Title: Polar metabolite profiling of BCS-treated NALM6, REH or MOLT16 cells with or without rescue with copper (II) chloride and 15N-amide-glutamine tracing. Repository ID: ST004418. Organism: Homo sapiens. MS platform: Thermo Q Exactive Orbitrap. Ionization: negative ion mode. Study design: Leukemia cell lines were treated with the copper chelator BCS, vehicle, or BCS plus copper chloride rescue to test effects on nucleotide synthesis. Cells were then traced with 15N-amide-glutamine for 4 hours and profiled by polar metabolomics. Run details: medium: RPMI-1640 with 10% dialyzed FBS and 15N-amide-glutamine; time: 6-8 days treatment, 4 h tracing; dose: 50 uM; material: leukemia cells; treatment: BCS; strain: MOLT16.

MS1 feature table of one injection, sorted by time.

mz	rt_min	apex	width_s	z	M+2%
335.063	9.88	5.0e5	6	-	-
214.037	9.88	4.9e5	6	-	-
272.089	9.88	4.7e5	6	1	-
206.032	9.88	4.6e5	4	-	-
265.057	9.88	4.3e5	4	-	-
189.005	9.88	4.3e5	6	-	-
366.068	9.88	4.2e5	4	-	-
334.047	9.88	4.2e5	4	-	-
389.034	9.88	4.2e5	4	-	-
114.021	9.88	4.0e5	21	-	-
362.042	9.88	4.0e5	3	-	-
229.987	9.88	3.9e5	3	-	-
426.071	9.88	3.8e5	4	-	-
253.003	9.88	3.6e5	6	-	-
365.037	9.88	3.6e5	4	-	-
334.077	9.88	3.6e5	6	-	-
86.001	9.88	3.5e5	4	-	-
383.064	9.88	3.5e5	4	-	-
558.065	9.88	3.4e5	6	1	-
217.036	9.88	3.4e5	4	-	-
260.993	9.88	3.3e5	6	-	-
369.021	9.88	3.2e5	4	-	-
302.052	9.88	3.2e5	3	-	-
380.052	9.88	3.1e5	4	-	-
244.060	9.88	3.0e5	3	-	-
379.033	9.88	3.0e5	4	-	-
402.050	9.88	2.9e5	4	-	-
152.037	9.88	2.9e5	10	-	-
245.031	9.88	2.9e5	4	-	-
169.016	9.88	2.9e5	4	-	-
162.042	9.88	2.9e5	9	-	-
203.021	9.88	2.8e5	4	-	-
247.046	9.88	2.8e5	6	-	-
275.014	9.88	2.6e5	6	-	-
378.049	9.88	2.6e5	3	-	-
110.993	9.88	2.5e5	10	-	-
142.016	9.88	2.5e5	6	-	-
160.027	9.88	2.5e5	10	-	-
346.047	9.88	2.5e5	4	-	-
166.056	9.88	2.5e5	9	-	-
216.033	9.88	2.4e5	4	-	-
337.059	9.88	2.4e5	3	-	-
357.028	9.88	2.4e5	3	-	-
274.001	9.88	2.4e5	4	-	-
185.988	9.88	2.4e5	10	-	-
157.016	9.88	2.4e5	6	-	-
122.993	9.88	2.4e5	9	-	-
172.027	9.88	2.4e5	9	-	-
134.049	9.88	2.4e5	9	-	-
235.047	9.88	2.3e5	3	-	-
372.038	9.88	2.3e5	3	-	-
166.045	9.88	2.3e5	9	-	-
153.032	9.88	2.3e5	10	-	-
245.972	9.88	2.3e5	4	-	-
219.176	9.88	2.3e5	9	-	-
131.036	9.88	2.2e5	6	-	-
265.020	9.88	2.2e5	4	-	-
534.124	9.88	2.1e5	6	-	-
123.010	9.88	2.1e5	10	-	-
293.052	9.88	2.1e5	4	-	-
130.053	9.88	2.1e5	4	-	-
136.035	9.88	2.0e5	9	-	-
154.949	9.88	2.0e5	4	-	-
233.031	9.88	1.9e5	3	-	-
198.005	9.88	1.9e5	9	-	-
449.075	9.88	1.9e5	3	-	-
199.992	9.88	1.9e5	10	-	-
379.069	9.88	1.9e5	4	-	-
118.053	9.88	1.8e5	6	-	-
234.992	9.88	1.8e5	4	-	-
300.049	9.88	1.8e5	6	-	-
294.083	9.88	1.8e5	4	-	-
131.048	9.88	1.8e5	6	-	-
141.021	9.88	1.8e5	10	-	-
352.089	9.88	1.8e5	4	-	-
143.109	9.88	1.8e5	10	-	-
332.063	9.88	1.8e5	4	-	-
355.025	9.88	1.8e5	4	-	-
344.061	9.88	1.7e5	3	-	-
229.036	9.88	1.7e5	3	-	-
410.960	9.88	1.7e5	6	-	-
197.979	9.88	1.7e5	9	-	-
507.081	9.88	1.6e5	6	-	-
197.058	9.88	1.6e5	7	-	-
425.087	9.88	1.6e5	3	-	-
322.078	9.88	1.6e5	4	-	-
185.113	9.88	1.5e5	9	-	-
389.014	9.88	1.5e5	6	-	-
151.995	9.88	1.5e5	9	-	-
200.987	9.88	1.5e5	9	-	-
236.998	9.88	1.5e5	4	-	-
407.063	9.88	1.5e5	6	-	-
199.172	9.88	1.4e5	9	-	-
453.015	9.88	1.4e5	11	-	-
333.028	9.88	1.4e5	4	-	-
363.057	9.88	1.4e5	13	-	-
360.027	9.88	1.4e5	9	-	-
291.073	9.88	1.4e5	5	-	-
167.990	9.88	1.3e5	9	-	-
345.027	9.88	1.3e5	13	-	-
391.068	9.88	1.3e5	6	-	-
140.037	9.88	1.3e5	9	-	-
259.046	9.88	1.3e5	4	-	-
221.031	9.88	1.3e5	7	-	-
365.053	9.90	3.7e5	4	1	-
461.075	9.90	3.6e5	8	-	-
261.062	9.90	2.9e5	6	-	-
362.054	9.90	2.5e5	6	-	-
277.944	9.90	2.4e5	4	-	-
406.044	9.90	1.7e5	6	-	-
307.065	9.91	1.5e6	10	-	-
675.070	9.91	1.2e6	3	1	-
525.038	9.91	4.8e5	6	1	-
566.980	9.91	3.9e5	3	-	-
339.960	9.91	2.1e5	8	-	-
678.073	9.91	1.9e5	3	-	-
569.013	9.91	1.5e5	12	-	-
248.984	9.91	1.3e5	3	-	-
343.021	9.96	1.2e6	10	1	-
251.024	9.96	7.3e5	4	-	-
144.032	9.96	4.2e5	15	-	-
291.084	9.96	3.3e5	10	-	-
437.084	9.96	3.3e5	7	-	-
477.070	9.96	2.5e5	16	-	-
192.989	9.96	2.5e5	6	-	-
394.944	9.96	1.5e5	10	-	-
308.069	9.96	1.4e5	3	-	-
248.984	9.96	1.3e5	6	-	-
213.003	9.98	3.0e5	6	-	-
199.026	9.98	2.6e5	9	-	-
157.125	9.98	2.4e5	10	-	-
362.054	9.98	2.0e5	4	-	-
201.983	9.98	1.8e5	6	-	-
259.057	9.98	1.7e5	10	-	-
428.028	10.00	3.5e5	9	-	-
431.077	10.00	2.9e5	13	-	-
697.052	10.00	2.5e5	12	-	-
371.020	10.00	1.9e5	14	-	-
523.076	10.05	1.6e5	21	-	-
393.049	10.06	2.0e6	12	1	4
368.056	10.06	1.6e6	7	-	-
386.066	10.06	1.2e6	7	1	-
275.041	10.06	1.1e6	7	1	-
305.052	10.06	9.7e5	13	-	-
487.101	10.06	7.4e5	10	1	-
319.031	10.06	6.6e5	7	1	-
409.099	10.06	5.1e5	13	1	-
385.016	10.06	3.8e5	10	-	-
178.993	10.06	3.3e5	16	-	-
364.070	10.06	3.1e5	14	-	-
475.067	10.06	3.0e5	12	-	-
395.027	10.06	2.8e5	11	-	-
263.041	10.06	2.4e5	10	-	-
91.022	10.06	2.4e5	7	-	-
353.054	10.06	2.4e5	9	-	-
278.060	10.06	2.4e5	12	-	-
529.085	10.06	2.1e5	11	-	-
81.046	10.06	2.0e5	7	-	-
293.052	10.06	2.0e5	4	-	-
495.081	10.06	1.9e5	13	-	-
359.063	10.06	1.8e5	20	-	-
383.064	10.06	1.8e5	8	-	-
232.047	10.06	1.8e5	7	-	-
381.981	10.06	1.8e5	12	-	-
233.155	10.06	1.7e5	7	-	-
392.065	10.06	1.7e5	7	-	-
351.038	10.06	1.7e5	6	-	-
406.044	10.06	1.7e5	12	-	-
229.036	10.06	1.5e5	7	-	-
321.066	10.06	1.5e5	14	-	-
409.008	10.06	1.4e5	13	-	-
236.998	10.06	1.4e5	4	-	-
362.042	10.06	1.4e5	16	-	-
309.047	10.06	1.3e5	7	-	-
381.045	10.08	1.8e6	10	1	-
112.990	10.08	1.3e6	9	-	-
80.965	10.08	1.0e6	31	-	-
128.001	10.08	9.6e5	26	-	-
190.037	10.08	8.1e5	26	-	-
88.988	10.08	6.0e5	29	-	-
168.985	10.08	5.5e5	7	-	-
274.057	10.08	5.4e5	7	1	-
382.080	10.08	4.6e5	11	-	-
126.021	10.08	4.6e5	26	-	-
157.125	10.08	4.4e5	10	-	-
129.032	10.08	4.0e5	16	-	-
267.073	10.08	3.5e5	9	-	-
364.038	10.08	3.3e5	13	-	-
95.980	10.08	3.3e5	7	-	-
175.087	10.08	3.2e5	6	-	-
249.062	10.08	3.1e5	8	-	-
165.020	10.08	3.0e5	15	-	-
289.021	10.08	3.0e5	11	-	-
119.000	10.08	2.6e5	6	-	-
219.176	10.08	2.5e5	9	-	-
168.014	10.08	2.3e5	12	-	-
244.060	10.08	2.1e5	5	-	-
355.052	10.08	1.9e5	12	-	-
259.023	10.08	1.8e5	10	-	-
679.128	10.08	1.8e5	12	1	-
